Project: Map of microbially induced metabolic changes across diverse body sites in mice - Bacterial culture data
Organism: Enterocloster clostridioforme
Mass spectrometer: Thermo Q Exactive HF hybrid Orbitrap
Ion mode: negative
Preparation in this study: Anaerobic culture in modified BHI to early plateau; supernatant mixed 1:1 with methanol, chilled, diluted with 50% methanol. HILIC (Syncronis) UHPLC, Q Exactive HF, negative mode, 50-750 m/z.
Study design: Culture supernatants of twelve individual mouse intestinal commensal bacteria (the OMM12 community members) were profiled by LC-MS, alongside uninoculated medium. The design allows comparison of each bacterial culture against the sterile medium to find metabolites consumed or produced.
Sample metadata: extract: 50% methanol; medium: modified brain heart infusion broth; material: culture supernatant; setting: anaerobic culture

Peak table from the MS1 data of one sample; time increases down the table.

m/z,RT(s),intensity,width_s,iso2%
191.928,438,1.8e4,39,-
147.938,438,1.2e4,37,-
265.043,438,1.2e4,5,-
112.963,439,5.1e4,21,-
311.048,439,4.9e4,6,-
599.317,439,1.4e4,7,-
357.213,439,1.3e4,7,-
430.027,439,1.2e4,26,-
138.019,439,9.3e3,74,-
112.996,439,8.8e3,7,-
372.212,440,3.5e4,5,-
300.134,440,2.1e4,4,-
85.999,440,1.3e4,41,-
192.928,441,4.5e4,9,-
144.943,441,2.9e4,41,-
318.736,441,2.3e4,15,-
399.090,441,1.5e4,34,-
240.098,441,9.4e3,5,-
362.874,441,8.8e3,42,-
358.197,442,2.2e4,8,-
318.148,442,1.2e4,6,-
231.134,442,1.1e4,8,-
333.074,443,3.3e4,5,-
146.082,443,3.3e4,5,-
272.160,443,2.0e4,6,-
378.165,443,1.1e4,5,-
397.975,443,1.1e4,5,-
214.069,443,1.0e4,5,-
252.045,444,2.8e4,6,-
320.032,444,2.0e4,5,-
342.177,444,1.1e4,5,-
388.020,444,1.0e4,4,-
219.076,444,9.2e3,7,-
255.131,444,7.8e4,5,-
329.988,444,2.5e4,7,-
303.166,444,1.4e4,5,-
257.161,444,1.3e4,6,-
260.005,444,1.0e4,8,-
432.244,444,9.6e3,4,-
383.121,445,8.2e4,4,-
332.014,445,5.9e4,5,7
465.171,445,5.6e4,5,-
384.027,445,5.5e4,5,-
325.995,445,5.0e4,5,10
238.024,445,2.5e4,5,-
202.048,445,2.3e4,5,-
156.063,445,2.1e4,8,-
270.035,445,2.1e4,5,-
400.001,445,2.0e4,5,-
228.084,445,2.0e4,8,-
142.981,445,1.9e4,7,-
452.014,445,1.8e4,5,-
140.985,445,1.7e4,28,-
289.955,445,1.7e4,8,-
397.068,445,1.6e4,5,-
533.158,445,1.5e4,5,-
279.134,445,1.5e4,5,-
347.977,445,1.3e4,6,-
451.108,445,1.3e4,4,-
194.891,445,1.2e4,18,-
287.955,445,1.2e4,8,-
348.158,445,1.2e4,7,-
386.239,445,1.1e4,4,-
333.103,445,1.0e4,56,-
283.957,445,1.0e4,8,-
223.069,445,9.6e3,7,-
405.102,445,9.4e3,3,-
240.021,445,9.1e3,4,-
135.970,446,4.7e4,35,-
388.147,446,1.3e4,5,-
103.003,446,1.3e4,24,-
119.975,446,1.2e4,14,-
306.011,446,1.1e4,5,-
286.956,446,1.1e4,8,-
560.273,447,1.4e4,8,-
83.025,447,1.0e4,46,-
269.111,447,1.9e4,6,-
398.189,448,3.4e4,8,-
350.170,448,2.6e4,5,-
184.072,448,2.0e4,5,-
286.103,448,1.9e4,5,-
401.239,448,1.3e4,6,-
387.113,448,1.2e4,8,-
297.144,448,1.0e4,4,-
595.271,449,2.2e4,7,-
84.009,449,2.0e4,15,-
587.266,449,1.9e4,5,-
369.224,449,1.3e4,4,-
545.280,449,1.3e4,9,-
240.098,450,1.1e4,5,-
288.122,450,9.2e3,5,-
341.107,450,9.0e3,8,-
213.123,450,4.3e4,11,-
192.928,450,3.9e4,4,-
160.841,450,1.6e4,4,-
162.838,450,1.4e4,4,-
153.031,451,2.9e4,4,-
134.865,452,6.6e4,11,-
98.972,452,3.6e4,27,-
245.095,452,1.5e4,9,-
457.192,452,1.5e4,5,-
364.186,452,1.1e4,6,-
373.004,453,6.0e4,2,-
284.098,453,5.1e4,54,-
136.862,453,4.1e4,10,-
192.928,453,4.0e4,3,-
749.348,453,3.5e4,24,-
146.923,453,3.3e4,66,-
111.020,453,3.0e4,4,-
235.108,453,2.5e4,4,-
318.148,453,1.0e4,4,-
372.212,454,4.3e4,8,-
304.132,454,2.0e4,5,-
344.181,454,1.5e4,4,-
585.302,454,1.0e4,5,-
192.077,454,9.4e3,37,-
291.145,454,5.4e4,4,-
337.150,454,4.0e4,4,-
298.176,454,2.2e4,5,-
210.124,454,2.0e4,4,-
554.231,454,1.5e4,6,-
249.807,455,5.5e4,27,-
396.031,455,1.4e4,4,-
123.911,455,1.2e4,9,-
193.072,457,3.4e4,5,-
113.008,457,2.5e4,7,-
468.894,457,1.5e4,17,-
210.087,457,5.8e4,5,-
561.276,457,4.0e4,3,-
452.921,457,3.8e4,12,-
520.908,457,2.2e4,11,-
409.244,457,2.0e4,7,-
588.895,457,1.1e4,12,-
572.273,457,1.1e4,3,-
524.253,457,1.1e4,5,-
112.977,457,1.0e4,8,-
68.014,457,9.4e3,12,-
429.233,458,1.0e4,5,-
113.989,458,9.1e3,23,-
470.223,459,1.3e4,9,-
536.882,459,1.1e4,13,-
112.993,459,1.1e4,12,-
611.265,459,1.1e4,4,-
340.147,459,1.0e4,5,-
112.995,459,9.7e3,5,-
523.250,460,8.1e4,6,-
516.247,460,8.0e4,5,4
384.933,460,7.1e4,12,-
272.160,460,7.0e4,4,-
628.261,460,3.9e4,5,-
184.072,460,2.5e4,7,-
554.231,460,2.1e4,5,-
400.907,460,1.8e4,15,-
562.269,460,1.4e4,5,-
343.197,460,9.1e3,4,-
112.963,460,5.8e4,6,-
257.077,460,5.6e4,5,-
586.285,460,1.7e4,5,-
591.237,460,1.1e4,7,-
584.234,460,1.0e4,5,-
112.993,460,1.0e4,15,-
114.055,461,2.3e4,5,-
182.042,461,1.5e4,5,-
350.170,461,1.2e4,5,-
317.950,461,1.2e4,11,-
560.245,461,1.0e4,3,-
112.975,461,9.0e3,6,-
113.007,462,5.5e4,5,-
401.238,462,2.1e4,5,-
123.911,462,1.5e4,9,-
629.328,462,1.4e4,5,-
621.215,462,1.2e4,13,-
255.095,462,9.5e3,5,-
328.113,462,9.3e3,4,-
94.990,462,9.2e3,5,-
586.333,462,9.1e3,5,-
318.144,462,8.8e3,5,-
112.963,463,5.0e4,5,-
226.130,463,4.7e4,4,-
357.213,463,3.6e4,5,-
302.171,463,2.7e4,6,-
553.228,463,8.4e4,15,-
113.007,463,4.4e4,4,-
344.181,463,2.2e4,5,-
387.223,463,1.5e4,8,-
274.118,463,8.8e3,4,-
657.323,464,3.9e4,14,-
447.223,464,2.7e4,6,-
415.197,464,2.1e4,5,-
371.228,464,1.9e4,11,-
112.977,464,1.1e4,11,-
224.064,464,1.0e4,4,-
112.976,464,8.8e3,3,-
215.066,465,6.8e4,5,-
284.160,465,6.8e4,5,-
156.077,465,6.4e4,5,-
618.257,465,1.5e4,8,-
359.132,465,1.5e4,5,-
352.147,465,9.6e3,5,-
221.092,466,7.2e4,4,-
